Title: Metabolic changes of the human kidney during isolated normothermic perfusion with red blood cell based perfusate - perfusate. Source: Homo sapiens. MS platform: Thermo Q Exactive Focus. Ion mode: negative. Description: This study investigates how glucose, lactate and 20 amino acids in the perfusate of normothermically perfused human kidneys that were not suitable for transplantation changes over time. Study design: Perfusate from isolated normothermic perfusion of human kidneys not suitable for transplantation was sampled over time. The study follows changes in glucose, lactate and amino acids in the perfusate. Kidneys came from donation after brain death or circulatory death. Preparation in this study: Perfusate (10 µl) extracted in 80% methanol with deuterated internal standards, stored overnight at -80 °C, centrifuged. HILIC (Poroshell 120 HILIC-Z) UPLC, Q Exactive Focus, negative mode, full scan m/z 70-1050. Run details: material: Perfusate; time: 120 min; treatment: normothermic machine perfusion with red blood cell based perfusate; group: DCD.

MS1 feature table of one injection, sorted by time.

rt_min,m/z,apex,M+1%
10.11,96.986,4.8e4,-
10.14,119.001,3.8e4,-
10.15,122.033,3.2e4,-
10.17,135.030,1.4e5,-
10.20,105.019,1.9e5,-
10.20,122.033,3.6e4,-
10.22,171.066,1.9e5,10
10.23,187.097,1.2e5,-
10.23,119.000,4.6e4,-
10.24,248.989,3.3e4,-
10.25,122.032,3.7e4,-
10.26,135.030,1.7e5,-
10.26,123.989,6.8e4,-
10.29,135.030,1.6e5,-
10.29,392.042,3.4e4,-
10.30,154.965,2.0e5,-
10.30,127.076,3.1e4,-
10.32,158.046,1.7e5,-
10.32,149.045,5.5e4,-
10.33,135.030,1.8e5,-
10.33,196.903,2.8e4,-
10.33,119.069,4.8e4,-
10.37,119.070,4.2e4,-
10.37,160.061,8.8e4,-
10.37,157.970,4.9e4,-
10.37,125.900,2.9e4,-
10.38,158.046,1.6e5,-
10.38,161.082,2.8e4,-
10.40,135.030,2.2e5,-
10.40,186.077,1.2e5,-
10.40,144.030,6.6e4,-
10.40,122.033,5.0e4,-
10.40,119.069,4.7e4,-
10.40,187.965,1.0e5,-
10.42,157.050,1.6e5,-
10.42,184.028,1.2e5,-
10.42,130.051,4.7e4,-
10.42,201.113,4.6e4,-
10.42,72.993,3.2e4,-
10.42,174.012,2.0e5,-
10.42,375.126,1.5e5,15
10.42,191.056,6.5e4,-
10.42,364.019,5.4e4,-
10.42,116.921,4.5e4,-
10.42,177.077,3.5e4,-
10.42,264.002,3.1e4,-
10.42,172.098,2.8e4,-
10.43,105.019,2.0e5,-
10.43,135.030,1.9e5,-
10.43,158.046,1.7e5,-
10.43,304.078,8.5e4,-
10.43,132.923,7.6e4,-
10.43,244.055,5.5e4,-
10.43,404.105,4.6e4,-
10.43,181.014,3.5e4,-
10.43,308.060,5.4e4,-
10.44,204.032,2.9e4,-
10.45,175.013,3.6e4,-
10.45,172.061,3.5e4,-
10.46,130.023,4.2e4,-
10.46,286.042,3.8e4,-
10.47,259.091,1.0e5,-
10.47,200.054,9.2e4,-
10.48,160.081,4.7e4,-
10.48,119.071,3.7e4,-
10.48,151.026,2.3e5,-
10.48,193.035,2.3e5,-
10.48,202.033,3.3e4,-
10.49,298.114,9.2e4,-
10.49,122.033,4.1e4,-
10.49,308.098,3.0e4,-
10.50,304.052,1.6e5,-
10.50,292.016,8.3e4,-
10.50,214.039,5.9e4,-
10.50,405.136,5.2e4,-
10.50,184.994,4.6e4,-
10.50,171.030,3.2e4,-
10.52,96.986,4.7e4,-
10.54,173.056,3.1e4,-
10.55,122.033,4.8e4,-
10.56,271.102,7.3e4,-
10.57,182.068,3.7e4,-
10.58,215.040,1.0e5,-
10.58,212.065,6.5e4,-
10.59,119.001,4.3e4,-
10.59,122.033,4.2e4,-
10.60,143.035,7.9e4,-
10.60,152.044,6.9e4,-
10.60,173.072,4.7e4,-
10.61,96.986,3.8e4,-
10.62,283.113,4.2e4,-
10.62,217.108,1.9e5,-
10.62,417.148,8.9e4,-
10.64,119.070,4.6e4,-
10.65,122.033,4.4e4,-
10.66,135.030,1.4e5,-
10.67,152.986,3.5e4,-
10.67,153.032,3.1e4,-
10.68,370.061,9.0e4,-
10.68,125.900,3.1e4,-
10.71,188.101,5.1e4,-
10.72,615.174,4.6e4,-
10.72,144.030,3.8e4,-
10.73,555.154,8.3e4,-
10.73,208.934,4.0e4,-
10.73,125.900,3.2e4,-
10.73,436.059,3.1e4,-
10.73,165.040,6.2e4,-
10.73,119.000,4.8e4,-
10.73,217.071,3.2e4,-
10.74,215.092,4.3e4,-
10.74,96.986,4.1e4,-
10.74,157.014,3.1e4,-
10.75,230.039,1.1e5,-
10.75,216.024,7.2e4,-
10.75,290.037,7.1e4,-
10.75,201.077,4.4e4,-
10.75,132.030,3.9e4,-
10.75,284.098,2.8e4,-
10.75,189.013,7.7e4,-
10.75,278.000,5.2e4,-
10.75,227.065,3.9e4,-
10.75,200.023,3.5e4,-
10.75,249.986,3.3e4,-
10.76,173.045,7.9e4,-
10.76,173.093,5.4e4,-
10.76,147.946,2.9e4,-
10.77,98.972,9.1e4,-
10.77,189.077,6.9e4,-
10.77,331.063,6.1e4,-
10.77,272.086,5.1e4,-
10.77,186.038,4.1e4,-
10.77,317.047,4.0e4,-
10.78,146.065,1.7e5,-
10.78,235.953,1.6e5,-
10.78,203.056,1.3e5,-
10.78,127.051,1.0e5,-
10.78,237.949,4.9e4,-
10.78,167.043,4.5e4,-
10.78,187.061,4.2e4,-
10.78,231.060,3.4e4,-
10.78,74.025,1.6e5,-
10.78,119.001,4.1e4,-
10.78,263.113,3.6e4,-
10.78,158.993,3.4e4,-
10.79,158.046,1.3e5,-
10.79,132.030,7.7e4,-
10.79,319.027,4.4e4,-
10.79,203.092,4.0e4,-
10.79,250.104,3.9e4,-
10.80,231.087,5.3e4,-
10.80,208.057,4.6e4,-
10.80,244.987,3.5e4,-
10.80,125.900,3.2e4,-
10.80,170.046,2.8e4,-
10.80,159.030,6.0e4,-
10.80,142.979,5.8e4,-
10.80,284.919,4.0e4,-
10.80,209.041,3.3e4,-
10.80,219.087,3.2e4,-
10.81,189.040,7.4e4,-
10.81,292.115,6.4e4,-
10.81,157.986,4.7e4,-
10.81,169.087,4.6e4,-
10.81,122.033,4.4e4,-
10.81,114.020,4.3e4,-
10.81,203.960,3.5e4,-
10.81,138.971,1.4e5,-
10.81,202.012,1.1e5,-
10.81,218.067,8.4e4,-
10.81,161.009,5.6e4,-
10.81,221.066,4.6e4,-
10.81,161.913,4.2e4,-
10.81,235.896,3.9e4,-
10.81,289.104,3.6e4,-
10.81,237.894,3.4e4,-
10.82,202.036,4.3e4,-
10.82,202.945,3.8e4,-
10.82,272.883,3.7e4,-
10.83,160.025,1.1e5,-
10.83,192.911,6.4e4,-
10.83,113.036,6.3e4,-
10.83,105.038,5.8e4,-
10.83,432.148,5.4e4,-
10.83,140.986,5.2e4,-
10.83,187.025,4.3e4,-
10.83,257.016,3.5e4,-
10.83,195.906,2.0e5,6
10.83,238.942,1.2e5,-
10.83,172.968,6.7e4,-
10.83,196.903,4.6e4,-
10.83,195.915,3.7e4,-
10.83,190.036,3.6e4,-
10.83,252.876,3.1e4,-
10.83,222.947,2.8e4,-
10.84,245.971,4.4e4,-
10.84,195.992,3.1e4,-
10.84,250.878,3.1e4,-
10.85,391.121,8.5e4,-
10.85,272.826,6.5e4,-
10.85,276.988,4.3e4,-
10.85,343.995,3.6e4,-
10.85,232.046,6.5e4,-
10.86,272.893,5.3e4,-
10.86,166.980,4.3e4,-
10.86,311.169,3.3e4,-
10.86,418.131,2.9e4,-
10.86,185.989,4.6e4,-
10.86,119.070,4.4e4,-
10.86,223.046,3.9e4,-
10.86,125.900,3.1e4,-
10.87,186.986,8.3e4,-
10.87,143.915,5.0e4,-
10.88,122.033,3.6e4,-
10.89,158.009,4.6e4,-
10.89,657.067,3.9e4,37
10.92,220.119,5.4e4,-
10.92,125.900,3.5e4,-
10.94,637.085,4.0e4,-
10.94,635.086,1.9e5,-
10.95,369.982,2.4e5,-
10.95,173.082,1.9e5,-
10.95,185.118,2.9e4,-
10.95,697.007,1.9e5,-
10.95,317.039,9.3e4,52
10.95,123.027,5.2e4,-
10.95,465.971,3.8e4,-
10.96,125.900,3.0e4,-
10.97,701.003,3.2e4,-
10.98,696.009,2.1e5,-
10.98,258.005,3.4e4,-
10.99,344.005,1.1e5,-
10.99,464.973,3.1e4,-
11.00,636.085,1.1e5,-
11.00,347.824,3.0e4,-
11.00,173.499,2.3e5,-
11.00,368.984,2.0e5,-
11.00,174.497,1.3e5,18
11.00,698.006,1.0e5,-
11.00,182.997,9.1e4,-
11.00,316.541,5.9e4,-
11.00,239.094,4.5e4,-
11.00,282.962,4.5e4,-
11.00,196.885,3.7e4,-
11.00,272.866,3.0e4,-
11.01,174.040,1.4e5,-
11.01,505.101,5.6e4,43
11.01,179.073,5.1e4,-
11.01,125.900,3.5e4,-
11.01,115.040,1.8e5,-
11.01,634.088,1.6e5,-
11.01,695.011,8.6e4,-
11.01,194.927,7.7e4,-
11.01,370.979,7.5e4,22
11.01,252.915,7.3e4,-
11.01,112.098,7.3e4,-
11.01,175.994,5.6e4,-
11.01,494.056,4.3e4,43
11.01,168.027,3.8e4,-
11.01,102.056,2.9e4,-
11.02,156.087,1.5e5,-
11.02,155.078,1.5e5,-
11.02,174.994,1.5e5,-
11.02,444.177,9.5e4,-
11.02,159.095,6.9e4,-
11.02,140.986,5.2e4,-
11.02,138.074,3.8e4,-
11.02,155.081,2.8e4,-
11.03,433.132,7.1e4,-
11.03,699.006,4.2e4,-
11.03,445.968,3.8e4,-
11.03,270.868,3.3e4,-
11.03,125.899,3.3e4,-
11.03,164.513,1.1e5,-
11.03,148.050,4.1e4,-
11.03,305.098,3.3e4,-
11.03,507.096,3.0e4,-
11.04,132.030,1.2e5,-
11.04,139.080,8.3e4,-
11.04,202.035,7.6e4,-
11.04,302.005,4.1e4,-
11.04,274.824,5.4e4,-
11.04,446.966,2.9e4,-
11.05,391.044,7.9e4,-
11.05,233.103,6.0e4,-
11.05,202.072,4.6e4,-
11.05,190.035,3.7e4,-
11.06,119.070,4.8e4,-
11.06,405.027,3.3e4,-
11.06,96.986,3.0e4,-
11.07,204.051,3.1e4,-
11.07,444.970,7.7e4,-
11.07,140.986,4.3e4,-
11.07,288.083,4.1e4,-
11.07,394.163,3.1e4,-
11.08,677.039,1.3e5,-
11.08,188.056,1.3e5,-
11.10,98.956,9.7e4,-
11.10,678.038,8.2e4,-
11.10,679.035,6.3e4,-
11.10,393.662,5.0e4,-
11.10,503.035,3.8e4,61
11.11,384.045,1.5e5,15
11.11,339.015,4.1e4,-
11.11,140.986,4.0e4,-
11.11,187.072,4.0e4,-
11.11,88.040,2.3e5,-
11.11,159.066,1.1e5,-
11.11,487.128,9.4e4,-
11.11,476.083,9.0e4,-
11.11,338.016,8.0e4,34
11.11,328.866,4.7e4,-
11.11,319.008,2.9e4,-
11.12,291.219,5.5e4,-
11.12,329.193,5.3e4,-
11.13,157.021,2.2e5,-
11.13,163.956,3.5e4,-
11.14,290.954,6.2e4,-
11.14,328.874,5.8e4,-
11.14,88.012,4.3e4,-
11.14,411.019,4.5e4,-
11.14,358.144,4.2e4,-
11.14,217.072,3.0e4,-
11.15,321.040,1.0e5,46
11.15,159.939,5.6e4,-
11.15,393.043,5.5e4,-
11.15,600.138,5.2e4,-
11.15,122.033,4.0e4,-
11.15,583.173,3.7e4,-
11.15,229.040,3.2e4,-
11.15,201.025,1.1e5,-
11.15,643.089,1.0e5,40
11.15,291.214,8.9e4,-
11.15,329.187,8.1e4,-
11.15,164.067,5.4e4,-
11.15,119.069,5.3e4,-
11.15,203.104,5.1e4,-
11.15,229.083,3.4e4,-
11.15,157.523,3.1e4,-
11.15,343.066,2.8e4,-
11.16,294.092,8.4e4,-
11.16,135.030,4.7e4,-
11.16,335.035,4.4e4,-
11.16,165.510,3.5e4,-
11.16,157.025,4.0e4,-
11.17,290.949,8.1e4,-
11.17,391.056,6.3e4,-
11.17,122.033,5.5e4,-
11.17,144.030,3.9e4,-
11.17,249.098,3.0e4,-
11.18,359.107,7.6e4,-
11.18,646.256,5.3e4,33
11.18,92.975,4.5e4,-
11.18,273.073,1.2e5,-
11.18,465.995,5.6e4,-
11.18,411.033,4.1e4,-
11.18,308.552,3.7e4,-
11.18,96.986,3.1e4,-
11.18,301.034,2.8e4,-
11.19,486.060,4.5e4,-
11.19,366.985,4.4e4,-
11.19,88.040,1.9e5,-
11.19,332.027,7.0e4,-
11.19,140.986,3.9e4,-
11.20,165.515,5.7e4,-
11.20,495.050,4.0e4,-
11.20,156.012,3.8e4,-
11.20,96.986,3.6e4,-
11.20,212.005,5.9e4,-
11.20,168.006,4.7e4,-
11.20,122.025,4.3e4,-
11.20,157.098,3.2e4,-
11.21,247.093,1.7e5,-
11.21,369.060,7.2e4,-
11.21,98.967,5.1e4,-
11.21,946.145,4.2e4,46
11.22,123.022,2.0e5,-
11.22,721.066,1.5e5,33
11.22,425.017,9.6e4,-
11.22,337.019,8.1e4,-
11.22,159.114,7.4e4,-
11.22,377.024,5.9e4,-
11.22,77.298,4.9e4,-
11.22,515.032,3.8e4,-
11.22,663.059,3.3e4,-
11.22,125.900,2.9e4,-
11.22,494.049,2.4e5,40
11.22,472.573,1.6e5,39
11.22,311.019,6.5e4,-
11.22,504.994,5.7e4,-
11.22,244.001,5.4e4,-
11.22,140.986,4.5e4,-
11.22,989.095,3.7e4,-
11.22,670.057,3.3e4,-
11.23,131.035,1.6e5,-
11.23,340.021,6.4e4,-
11.23,169.976,6.4e4,-
11.23,637.591,5.5e4,87
11.23,659.568,5.2e4,-
11.23,681.047,3.3e4,-
